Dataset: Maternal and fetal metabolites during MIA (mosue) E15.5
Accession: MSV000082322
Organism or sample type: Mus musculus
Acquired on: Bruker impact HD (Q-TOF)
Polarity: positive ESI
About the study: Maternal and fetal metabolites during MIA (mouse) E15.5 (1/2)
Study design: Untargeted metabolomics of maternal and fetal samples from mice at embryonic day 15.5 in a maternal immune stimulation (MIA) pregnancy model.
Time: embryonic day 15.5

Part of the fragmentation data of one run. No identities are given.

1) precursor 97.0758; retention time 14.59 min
                   mz RelativeIntensity (%)
              89.6374                    10
              97.0764                   100

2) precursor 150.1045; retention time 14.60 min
                   mz RelativeIntensity (%)
              80.9475                    20
              82.9421                    16
             104.0518                     7
             108.9017                     6
             110.0850                     8
             115.0209                     8
             116.9295                     5
             121.0893                     8
             123.0787                     8
             133.0768                     7
             136.1015                     9
             150.1017                   100

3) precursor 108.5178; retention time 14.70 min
                   mz RelativeIntensity (%)
              78.0152                    30
              80.9392                    50
              87.0061                    59
              94.0136                    38
              96.0089                    88
              97.0132                    63
              98.0149                   100
             107.0092                    55

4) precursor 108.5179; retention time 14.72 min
                   mz RelativeIntensity (%)
              79.9394                     4
              87.0059                     5
              89.0108                     9
              89.9405                     6
              94.0123                     4
              96.0136                    13
              97.0093                    10
              97.9463                     4
              98.0147                   100
              98.9505                     8
             100.0139                    11
             103.9518                     2
             104.9912                     7
             106.0124                    11

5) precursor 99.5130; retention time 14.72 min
                   mz RelativeIntensity (%)
              76.9336                     2
              87.0033                     2
              88.0050                    43
              89.0043                     5
              92.9465                     4
              93.9457                     2
              96.0105                     2
              97.0098                   100
              97.1365                     2
              98.0083                    28

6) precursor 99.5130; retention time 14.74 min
                   mz RelativeIntensity (%)
              74.9375                     6
              79.0019                     5
              87.0019                     3
              88.0052                    22
              88.9707                     2
              88.9988                     4
              96.0093                     6
              96.9434                     2
              97.0095                   100
              98.0076                    28

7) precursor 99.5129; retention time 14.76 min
                   mz RelativeIntensity (%)
              74.9382                     7
              77.0024                     3
              78.9982                     4
              79.0183                     3
              79.9935                     2
              83.9988                     3
              87.0038                     5
              87.9490                     4
              88.0050                    29
              88.0754                     2
              88.9456                     3
              89.0062                     6
              91.0086                     2
              91.9210                     3
              94.0187                     5
              94.9447                     3
              95.0118                     3
              96.0124                     7
              97.0100                   100
              98.0085                    17

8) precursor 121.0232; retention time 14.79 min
                   mz RelativeIntensity (%)
              78.9312                    21
              86.0036                    26
              92.9050                    12
              96.9423                    27
              97.0103                    32
              98.0079                    13
             100.0200                    14
             101.0075                    11
             102.8650                    19
             104.0125                    14
             106.0141                    19
             109.0187                   100
             110.0140                    15
             111.0212                    13
             112.9660                    62
             114.9795                    36
             115.0194                    14
             115.9669                    27
             117.9629                    27
             118.0236                    32
             118.9678                    38
             119.0146                    15

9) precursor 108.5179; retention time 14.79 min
                   mz RelativeIntensity (%)
              78.0013                     3
              78.0140                     8
              86.0102                    12
              87.0046                    24
              89.0050                     4
              89.9501                     2
              95.0124                     7
              96.0097                    23
              97.0099                     6
              98.0144                   100
             100.0107                     2
             105.0011                    10
             106.0001                     2
             106.0135                     4

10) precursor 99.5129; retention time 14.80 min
                   mz RelativeIntensity (%)
              78.9994                     5
              87.0052                     7
              88.0047                    38
              89.0023                     7
              92.9472                     4
              96.0099                     5
              97.0102                   100
              98.0081                    24

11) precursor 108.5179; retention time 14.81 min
                   mz RelativeIntensity (%)
              78.0015                     3
              78.0148                    15
              86.0068                    20
              87.0047                    76
              89.0092                     4
              90.9482                     3
              95.0114                    18
              96.0105                    42
              97.0091                     6
              98.0138                   100
              99.9484                     3
             105.0169                     9
             105.9990                     4
             106.0161                     5

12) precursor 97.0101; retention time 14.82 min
                   mz RelativeIntensity (%)
              74.9522                     5
              75.9960                     5
              76.9910                     6
              86.0061                    23
              86.0300                     7
              87.0049                   100
              88.0054                     8
              89.0087                     4
              94.0116                    13
              95.0099                     6
              97.0100                    42
